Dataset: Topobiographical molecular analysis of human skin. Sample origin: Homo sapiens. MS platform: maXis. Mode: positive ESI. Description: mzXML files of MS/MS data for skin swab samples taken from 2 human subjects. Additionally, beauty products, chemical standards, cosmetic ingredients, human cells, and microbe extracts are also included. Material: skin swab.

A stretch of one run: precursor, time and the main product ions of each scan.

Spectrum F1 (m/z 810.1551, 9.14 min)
strong (>30%): 808.597 367.274 365.128 284.270 283.262 231.196 175.133 173.153 117.091 115.113

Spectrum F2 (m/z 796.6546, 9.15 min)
strong (>30%): 227.201
medium (5-30%): 795.099 271.219 228.207 135.116
weak (<5%): 386.782 273.178 235.165 233.173 192.944

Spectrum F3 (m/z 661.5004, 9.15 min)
strong (>30%): 621.417 559.422 463.364 418.292 302.207 273.191 192.161 186.124 175.132 117.090

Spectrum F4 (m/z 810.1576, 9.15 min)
strong (>30%): 808.652 807.519 801.081 309.282 284.266 283.263 231.191 227.198 173.155 115.110

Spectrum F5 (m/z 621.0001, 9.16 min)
strong (>30%): 619.484 618.507 289.234 231.197 199.168 175.132 173.154 117.090 115.114 115.077

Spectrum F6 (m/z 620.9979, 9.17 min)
strong (>30%): 619.496 619.434 619.068 618.482 612.477 495.295 233.174 199.168 173.152 117.092

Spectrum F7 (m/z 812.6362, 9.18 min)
strong (>30%): 810.620 810.115 809.617
medium (5-30%): 811.114 809.106 365.134 233.179 173.152 117.091 115.111

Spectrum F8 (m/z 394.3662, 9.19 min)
strong (>30%): 195.122 134.095
medium (5-30%): 323.253 322.252 281.211 251.049 193.184 177.095 151.097 140.001

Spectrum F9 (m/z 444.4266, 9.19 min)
strong (>30%): 309.278
medium (5-30%): 442.341 442.293 441.419 441.294 310.282 192.942 175.013 149.022 109.103

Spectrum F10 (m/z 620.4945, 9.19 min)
strong (>30%): 618.979 618.534 618.469 618.432 617.292 366.148 272.199 227.197 118.097 115.072

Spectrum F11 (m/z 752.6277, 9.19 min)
strong (>30%): 227.200
medium (5-30%): 750.625 473.136 366.132 365.135 337.095 284.271 283.261 255.232 228.203

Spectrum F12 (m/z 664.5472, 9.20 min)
strong (>30%): 662.833 658.963 657.169 656.513 656.019 563.365 447.292 365.139 173.155 117.091

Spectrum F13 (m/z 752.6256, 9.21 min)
strong (>30%): 227.200
medium (5-30%): 750.647 750.505 365.137 337.097 283.266 228.202
weak (<5%): 229.119 199.169 95.083

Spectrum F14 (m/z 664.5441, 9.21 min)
strong (>30%): 662.859 662.492 656.500 655.992 621.426 234.187 233.175 173.156 117.092 115.115

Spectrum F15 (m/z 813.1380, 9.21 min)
strong (>30%): 811.118 810.619 810.116 809.612
medium (5-30%): 811.610 365.136 233.176 231.196 173.154 115.109

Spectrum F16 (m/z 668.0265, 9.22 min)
strong (>30%): 666.007 665.510 665.010 664.510
medium (5-30%): 666.520 665.153 658.968 656.501 656.002 173.154

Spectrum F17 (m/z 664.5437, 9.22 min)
strong (>30%): 662.824 662.488 658.479 656.501 655.998 173.154 117.091 115.112 115.076
medium (5-30%): 657.000

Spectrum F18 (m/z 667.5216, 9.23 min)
strong (>30%): 665.512 665.014 664.511
medium (5-30%): 666.012 664.827 664.156 656.497 231.196 173.153 115.113

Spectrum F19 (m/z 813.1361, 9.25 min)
strong (>30%): 811.115 810.616 810.117 809.614 173.154
medium (5-30%): 811.622 365.135 231.194 117.090 115.111

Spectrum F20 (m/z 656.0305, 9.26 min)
strong (>30%): 231.197 173.153
medium (5-30%): 327.765 298.739 289.237 272.197 269.721 233.175 117.091 115.112

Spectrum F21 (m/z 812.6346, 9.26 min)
strong (>30%): 810.616 810.116 809.614
medium (5-30%): 811.124 365.136 233.173 231.197 173.154 117.091 115.112

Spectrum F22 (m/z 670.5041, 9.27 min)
strong (>30%): 667.991 667.489 666.988
medium (5-30%): 668.491 658.972 173.154
weak (<5%): 668.989 658.480 231.196 214.156

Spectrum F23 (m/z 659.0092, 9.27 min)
strong (>30%): 657.002 656.496 655.999 231.195 173.153
medium (5-30%): 657.500 299.241 298.742 233.176 115.111

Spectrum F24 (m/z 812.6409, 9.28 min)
strong (>30%): 810.618 810.118 809.615
medium (5-30%): 811.125 365.135 175.133 174.158 173.154 117.090 115.111

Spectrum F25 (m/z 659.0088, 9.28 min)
strong (>30%): 657.504 656.999 656.498 655.994 298.742 233.176 231.197 173.154
medium (5-30%): 269.720 175.132

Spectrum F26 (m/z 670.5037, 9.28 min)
strong (>30%): 667.994 667.491 666.990
medium (5-30%): 668.993 668.494 173.153
weak (<5%): 658.974 658.476 231.198 115.112

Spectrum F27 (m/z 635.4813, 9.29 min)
strong (>30%): 628.757 465.369 449.349 376.698 342.278 309.280 290.238 283.265 231.197 99.042

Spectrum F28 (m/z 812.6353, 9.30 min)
strong (>30%): 810.619 810.116 809.614
medium (5-30%): 811.120 801.600 365.138 175.132 173.154 117.092 115.112

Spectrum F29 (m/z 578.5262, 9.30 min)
strong (>30%): 199.169
medium (5-30%): 255.241 243.147 243.088 237.173 213.072 200.173 123.048 109.097 75.949

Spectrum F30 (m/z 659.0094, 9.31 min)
strong (>30%): 657.500 657.001 656.499 655.999 269.719 233.174 231.194 173.154 115.110
medium (5-30%): 117.091

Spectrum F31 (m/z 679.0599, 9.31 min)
strong (>30%): 677.449 676.481 675.981 675.472 366.137 365.136 337.104 283.261 117.091
medium (5-30%): 255.231

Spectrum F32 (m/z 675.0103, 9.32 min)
strong (>30%): 672.504 672.007 671.962 671.473 671.382 365.132 337.105 283.264 173.153
medium (5-30%): 463.342

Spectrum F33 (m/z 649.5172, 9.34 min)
strong (>30%): 647.482 337.104 233.173 231.197 173.152
medium (5-30%): 451.978 338.104 309.276 174.160 115.112

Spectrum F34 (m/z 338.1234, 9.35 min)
strong (>30%): 251.037 184.019 162.908 155.141 151.095

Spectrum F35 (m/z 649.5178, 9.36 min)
strong (>30%): 647.990 647.417 338.106 337.105 289.240 239.228 175.135 173.155
medium (5-30%): 647.538 115.109

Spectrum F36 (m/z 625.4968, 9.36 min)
strong (>30%): 588.530 447.967 365.773 325.218 314.227 285.858 269.712 241.201 227.199 173.151

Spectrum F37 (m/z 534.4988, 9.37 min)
strong (>30%): 199.168
medium (5-30%): 532.371 517.441 469.336 455.367 377.186 257.253 233.176 227.197 200.171

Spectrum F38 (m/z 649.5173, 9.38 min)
strong (>30%): 647.490 646.537 611.536 372.235 348.295 337.104 219.154 175.130 173.156 117.092

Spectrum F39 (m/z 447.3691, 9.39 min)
strong (>30%): 167.034 149.023
medium (5-30%): 405.361 365.139 192.948 168.039 150.026 141.164
weak (<5%): 151.021 121.026

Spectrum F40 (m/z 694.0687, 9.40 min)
strong (>30%): 692.483 692.115 691.507 687.513 685.019 356.791 292.304 255.232 251.239 141.104

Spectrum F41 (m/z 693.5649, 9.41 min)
strong (>30%): 691.672 691.505 690.799 690.493 685.010 503.832 473.131 266.249 175.135 117.090

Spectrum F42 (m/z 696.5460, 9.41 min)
strong (>30%): 694.530 694.034 693.529
medium (5-30%): 695.039 692.519 685.528 347.276 299.247 173.154 117.094

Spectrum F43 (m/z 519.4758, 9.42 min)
strong (>30%): 503.288 477.310 379.298 350.850 308.837 239.137 177.090 141.165 105.034
medium (5-30%): 123.114

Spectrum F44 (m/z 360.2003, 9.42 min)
strong (>30%): 163.076 105.032
medium (5-30%): 221.128 164.082 107.971
weak (<5%): 195.176 184.894

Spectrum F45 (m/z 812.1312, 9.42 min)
strong (>30%): 810.618 810.116 809.615
medium (5-30%): 366.138 283.265 233.175 175.133 173.154 117.093 115.111

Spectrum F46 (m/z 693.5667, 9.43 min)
strong (>30%): 688.002 686.014 685.517 685.022 233.176 231.196 175.131 173.155 117.090 115.110

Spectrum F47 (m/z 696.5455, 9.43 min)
strong (>30%): 694.536 694.034 693.533
medium (5-30%): 695.039 685.521 685.015 233.173 173.153 117.090 115.113

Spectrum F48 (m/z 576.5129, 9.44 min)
strong (>30%): 227.202
medium (5-30%): 531.355 476.298 365.135 363.901 351.095 251.049 228.201 177.092 151.102

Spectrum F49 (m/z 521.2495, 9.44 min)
strong (>30%): 515.832 479.386 478.313 383.261 379.298 239.143 190.904 141.165 133.085 98.984

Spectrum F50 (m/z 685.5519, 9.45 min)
strong (>30%): 683.830 683.495 682.518 677.823 563.373 506.335 309.287 301.221 233.172 173.152

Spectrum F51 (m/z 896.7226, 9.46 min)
strong (>30%): 399.253 365.138 311.296 298.743 233.172 231.198 227.199 175.133 117.091 115.111

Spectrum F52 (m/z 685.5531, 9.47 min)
strong (>30%): 683.835 683.497 682.183 678.156 621.423 327.768 231.196 173.152 117.090 115.112

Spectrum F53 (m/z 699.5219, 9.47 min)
strong (>30%): 697.011 696.510 696.008
medium (5-30%): 698.013 697.512 173.154
weak (<5%): 696.603 231.197 214.151 115.112

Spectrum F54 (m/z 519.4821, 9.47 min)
strong (>30%): 477.307 321.162 315.179 239.141 237.161 229.917 177.092 142.166 141.164 98.986

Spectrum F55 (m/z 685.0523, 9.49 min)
strong (>30%): 683.496 683.177 682.518 682.177 327.760 298.739 231.197 173.155 117.090 115.112

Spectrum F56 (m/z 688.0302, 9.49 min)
strong (>30%): 686.521 686.023 685.805 685.520 685.016 298.739 269.721 231.195 173.155 115.112

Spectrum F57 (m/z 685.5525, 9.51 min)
strong (>30%): 683.831 683.509 298.743 269.719 233.176 231.196 173.154 117.093 115.112
medium (5-30%): 327.756

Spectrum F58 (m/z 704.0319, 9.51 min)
strong (>30%): 365.136
medium (5-30%): 702.515 701.541 700.988 700.521 700.005 695.485 521.378 423.358 173.157

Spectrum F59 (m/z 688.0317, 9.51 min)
strong (>30%): 686.020 685.518 685.017 173.152
medium (5-30%): 298.741 269.717 233.176 231.195 117.091 115.110

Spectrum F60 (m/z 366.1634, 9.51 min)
strong (>30%): 204.979 184.886 170.122

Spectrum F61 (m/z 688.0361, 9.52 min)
strong (>30%): 686.018 685.520 685.018 269.720 173.154
medium (5-30%): 686.522 327.763 231.197 117.092 115.111

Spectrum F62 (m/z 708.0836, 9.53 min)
strong (>30%): 706.476 704.501 703.998 365.135
medium (5-30%): 705.497 704.999 704.613 495.272 366.142 281.249

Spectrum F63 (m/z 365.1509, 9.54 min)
strong (>30%): 243.101 192.944 163.074 159.925 158.962 151.097 133.085 111.117 101.063

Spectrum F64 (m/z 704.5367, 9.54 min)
strong (>30%): 701.535 365.138
medium (5-30%): 702.530 702.039 552.335 539.288 281.247 189.094 173.154 115.076

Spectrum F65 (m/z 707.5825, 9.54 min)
strong (>30%): 704.499 365.135
medium (5-30%): 705.990 705.002 704.628 703.997 607.387 551.320 495.268 366.137

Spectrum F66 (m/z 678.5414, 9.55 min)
strong (>30%): 663.455 551.330 365.137 337.104 173.155 117.091
medium (5-30%): 676.836 676.502 283.260 270.703

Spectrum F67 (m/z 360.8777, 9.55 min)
strong (>30%): 163.075 105.033
medium (5-30%): 192.944 164.081 149.068 138.057 107.849
weak (<5%): 328.904 107.966 106.035

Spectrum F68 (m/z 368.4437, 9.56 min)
strong (>30%): 366.141
medium (5-30%): 321.672 305.885 275.882 243.941 219.208 212.235 150.977 129.985

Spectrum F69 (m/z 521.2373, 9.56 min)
strong (>30%): 519.464 507.418 477.311 380.298 365.150 363.178 241.056 239.138 192.947 177.092

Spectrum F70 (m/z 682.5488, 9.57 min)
strong (>30%): 680.984 679.523 679.012 563.376 365.137 337.108 269.721 175.134 173.153 117.091

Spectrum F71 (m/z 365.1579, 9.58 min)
strong (>30%): 325.893 277.927 243.100 192.946 165.080 162.903 151.096

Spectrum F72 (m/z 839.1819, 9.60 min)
strong (>30%): 837.630 837.559 836.558 835.539 231.193 175.135 174.154 173.154 117.090 115.112

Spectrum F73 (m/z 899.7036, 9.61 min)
strong (>30%): 898.182 897.678 897.178 896.675
medium (5-30%): 897.099 255.230 243.178 233.174 173.151 115.112

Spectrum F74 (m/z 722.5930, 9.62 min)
strong (>30%): 720.883 720.628 719.551 714.046 285.268 283.261 231.200 175.138 117.091 115.075

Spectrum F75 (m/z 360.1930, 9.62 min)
strong (>30%): 163.075 105.034
medium (5-30%): 164.078 107.968 106.036

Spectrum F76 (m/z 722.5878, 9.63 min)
strong (>30%): 720.632 719.001 715.047 473.137 387.274 283.261 173.151 117.094 115.114 115.074

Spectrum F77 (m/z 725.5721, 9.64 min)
strong (>30%): 723.553 723.052 722.548 722.328
medium (5-30%): 724.056 723.325 714.547 173.153 117.091 115.115

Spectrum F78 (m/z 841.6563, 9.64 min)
strong (>30%): 839.640 839.135 838.638
medium (5-30%): 840.141 838.130 231.199 227.199 173.155 117.090 115.111

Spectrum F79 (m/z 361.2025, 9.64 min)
strong (>30%): 163.075 105.033
medium (5-30%): 164.077 163.099 107.967 106.035
weak (<5%): 359.244 359.108 265.257 192.944

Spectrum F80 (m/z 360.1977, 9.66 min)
strong (>30%): 163.075
medium (5-30%): 295.053 192.947 164.079 163.004 106.036 105.033 80.061
weak (<5%): 107.967 74.952

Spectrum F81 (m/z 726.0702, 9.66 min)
strong (>30%): 723.553 723.052 722.550
medium (5-30%): 724.059 723.334 722.325 365.134 231.195 173.153 117.091

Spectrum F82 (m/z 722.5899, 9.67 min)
strong (>30%): 715.043 714.539 714.038 283.265 173.154 117.090 115.111
medium (5-30%): 720.628 720.542 175.132

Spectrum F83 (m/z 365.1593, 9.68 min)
strong (>30%): 325.201 243.095 149.024 147.101 141.094

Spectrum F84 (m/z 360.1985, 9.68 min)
strong (>30%): 163.076 105.033
medium (5-30%): 164.078 149.022 107.965 106.037
weak (<5%): 165.970 145.063 105.012

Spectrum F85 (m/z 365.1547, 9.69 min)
strong (>30%): 349.301 304.006 247.131 243.099 242.843 158.961 151.099 149.027 141.113 107.974

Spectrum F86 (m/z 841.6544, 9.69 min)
strong (>30%): 840.132 839.641 839.138 838.634 173.155
medium (5-30%): 269.715 233.175 231.197 117.091 115.112

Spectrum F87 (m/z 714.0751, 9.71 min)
strong (>30%): 429.282 377.198 336.761 327.758 299.239 233.175 231.199 177.093 173.154 115.111

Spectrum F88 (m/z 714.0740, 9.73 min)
strong (>30%): 377.195 330.237 298.738 269.718 233.174 231.195 177.091 175.130 173.154 115.111

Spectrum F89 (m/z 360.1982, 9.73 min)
strong (>30%): 163.076
medium (5-30%): 165.081 164.080 123.927 106.035 105.034 98.908
weak (<5%): 309.211 176.986 123.943

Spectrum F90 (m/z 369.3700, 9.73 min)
strong (>30%): 367.141 287.271 241.071 226.206 216.192 215.183 161.134 158.966 152.061 109.101

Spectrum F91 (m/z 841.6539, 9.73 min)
strong (>30%): 839.640 839.138 838.637
medium (5-30%): 840.139 231.197 227.201 175.132 173.153 117.092 115.112

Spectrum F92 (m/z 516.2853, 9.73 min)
strong (>30%): 177.090 105.034
medium (5-30%): 499.235 477.311 377.194 178.092 176.013 123.046 107.968 98.981

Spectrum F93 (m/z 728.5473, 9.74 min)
strong (>30%): 726.034 725.532 725.031
medium (5-30%): 727.030 726.533 173.153
weak (<5%): 301.216 233.174 231.194 115.112

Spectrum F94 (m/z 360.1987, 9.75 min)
strong (>30%): 163.076
medium (5-30%): 164.080 105.033
weak (<5%): 190.903

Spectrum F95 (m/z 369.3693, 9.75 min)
strong (>30%): 367.142 182.157 161.134 147.115 137.134 123.121 111.119 109.103 107.968 105.071

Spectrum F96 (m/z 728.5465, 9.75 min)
strong (>30%): 726.035 725.533 725.032
medium (5-30%): 727.038 726.537 173.155
weak (<5%): 724.558 243.179 231.198 115.112

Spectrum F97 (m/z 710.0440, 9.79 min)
strong (>30%): 708.532 708.028 707.534 365.137
medium (5-30%): 366.143 327.764 299.238 269.717 173.154 115.110

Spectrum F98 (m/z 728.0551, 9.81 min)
strong (>30%): 726.031 725.532 725.031
medium (5-30%): 726.534 173.152
weak (<5%): 724.049 716.518 289.234 117.091 115.112

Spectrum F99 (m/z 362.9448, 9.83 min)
strong (>30%): 314.950 243.102 226.950 164.082 163.076 158.963 151.095 105.031
medium (5-30%): 361.201

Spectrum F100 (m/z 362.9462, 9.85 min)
strong (>30%): 226.954 192.944 164.081 163.074
medium (5-30%): 344.161 343.147 187.006 106.038 105.034

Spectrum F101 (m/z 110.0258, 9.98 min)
strong (>30%): 101.011 100.012 99.013 98.015 90.007
medium (5-30%): 108.018 97.015 92.007
